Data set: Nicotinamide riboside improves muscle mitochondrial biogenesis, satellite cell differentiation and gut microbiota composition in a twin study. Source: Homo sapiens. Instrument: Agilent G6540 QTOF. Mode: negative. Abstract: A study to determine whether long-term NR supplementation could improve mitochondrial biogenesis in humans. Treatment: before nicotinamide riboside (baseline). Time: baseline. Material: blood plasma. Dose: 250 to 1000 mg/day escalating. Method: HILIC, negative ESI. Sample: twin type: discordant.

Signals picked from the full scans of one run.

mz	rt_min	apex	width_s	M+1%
344.982	4.26	1.2e3	3	-
368.995	4.26	1.1e3	20	-
424.994	4.26	9.2e2	20	-
683.013	4.26	8.8e2	7	-
280.986	4.26	8.1e2	21	-
192.991	4.27	1.1e3	4	-
444.986	4.27	9.5e2	13	-
783.006	4.27	9.5e2	10	-
454.993	4.27	8.8e2	5	-
342.985	4.27	8.6e2	4	-
669.000	4.27	8.3e2	16	-
532.991	4.27	8.1e2	7	-
448.998	4.28	1.1e3	10	-
362.994	4.28	8.8e2	9	-
725.009	4.28	7.9e2	9	-
631.002	4.29	1.0e3	22	-
388.995	4.30	1.0e3	16	-
520.997	4.30	8.9e2	23	-
526.992	4.30	8.6e2	4	-
382.996	4.31	8.8e2	10	-
372.999	4.31	8.3e2	6	-
389.000	4.31	8.3e2	4	-
480.997	4.32	1.2e3	18	-
458.996	4.32	1.0e3	7	-
256.988	4.32	9.7e2	7	-
573.002	4.32	9.2e2	11	-
739.001	4.32	8.6e2	23	-
428.996	4.32	8.5e2	13	-
547.000	4.33	1.0e3	18	-
807.001	4.33	9.8e2	9	-
438.998	4.33	9.5e2	21	-
544.991	4.33	9.4e2	7	-
386.992	4.34	1.1e3	22	-
252.990	4.34	1.0e3	4	-
532.998	4.34	9.5e2	13	-
571.000	4.34	8.0e2	20	-
420.993	4.34	7.8e2	7	-
404.992	4.35	8.8e2	7	-
582.994	4.35	8.5e2	21	-
610.997	4.35	8.3e2	22	-
586.998	4.35	8.3e2	8	-
770.999	4.35	8.2e2	18	-
720.999	4.35	8.0e2	17	-
418.994	4.36	1.1e3	12	-
402.999	4.36	1.0e3	12	-
484.994	4.36	1.0e3	10	-
414.994	4.36	9.2e2	29	-
694.988	4.36	8.6e2	6	-
300.994	4.37	1.1e3	21	-
601.004	4.37	9.6e2	9	-
518.994	4.37	9.1e2	17	-
404.999	4.37	8.6e2	14	-
452.991	4.37	8.1e2	7	-
585.001	4.38	1.0e3	8	-
795.000	4.38	9.7e2	7	-
336.995	4.38	9.1e2	7	-
624.999	4.38	8.8e2	4	-
410.994	4.38	8.1e2	18	-
536.999	4.39	9.8e2	5	-
384.992	4.39	9.7e2	10	-
669.007	4.39	9.3e2	7	-
508.990	4.39	9.2e2	9	-
340.999	4.39	9.1e2	9	-
649.002	4.39	8.6e2	21	-
274.994	4.39	8.6e2	12	-
468.996	4.40	1.2e3	18	-
504.998	4.40	1.0e3	13	-
587.005	4.40	9.6e2	6	-
729.001	4.40	9.1e2	15	-
660.998	4.40	8.5e2	15	-
526.998	4.40	7.9e2	15	-
498.997	4.40	7.9e2	6	-
572.996	4.41	1.2e3	19	-
450.991	4.41	1.1e3	13	-
406.995	4.41	9.8e2	14	-
719.007	4.41	9.4e2	13	-
761.004	4.41	9.4e2	26	-
699.004	4.41	8.7e2	21	-
693.001	4.41	8.6e2	23	-
322.993	4.41	8.3e2	10	-
597.004	4.41	8.0e2	6	-
516.995	4.42	1.1e3	12	-
368.993	4.42	1.0e3	13	-
723.002	4.42	1.0e3	31	-
352.992	4.42	9.7e2	10	-
292.987	4.42	9.7e2	2	-
615.002	4.42	9.5e2	5	-
463.001	4.42	9.4e2	4	-
629.008	4.42	8.7e2	6	-
594.995	4.42	8.2e2	9	-
757.008	4.42	8.0e2	5	-
835.019	4.42	8.0e2	7	-
701.004	4.42	7.9e2	9	-
374.992	4.43	1.1e3	5	-
502.994	4.43	9.8e2	10	-
731.003	4.43	9.0e2	5	-
624.992	4.43	8.7e2	12	-
847.009	4.43	8.5e2	12	-
298.993	4.43	8.1e2	13	-
735.005	4.43	8.0e2	15	-
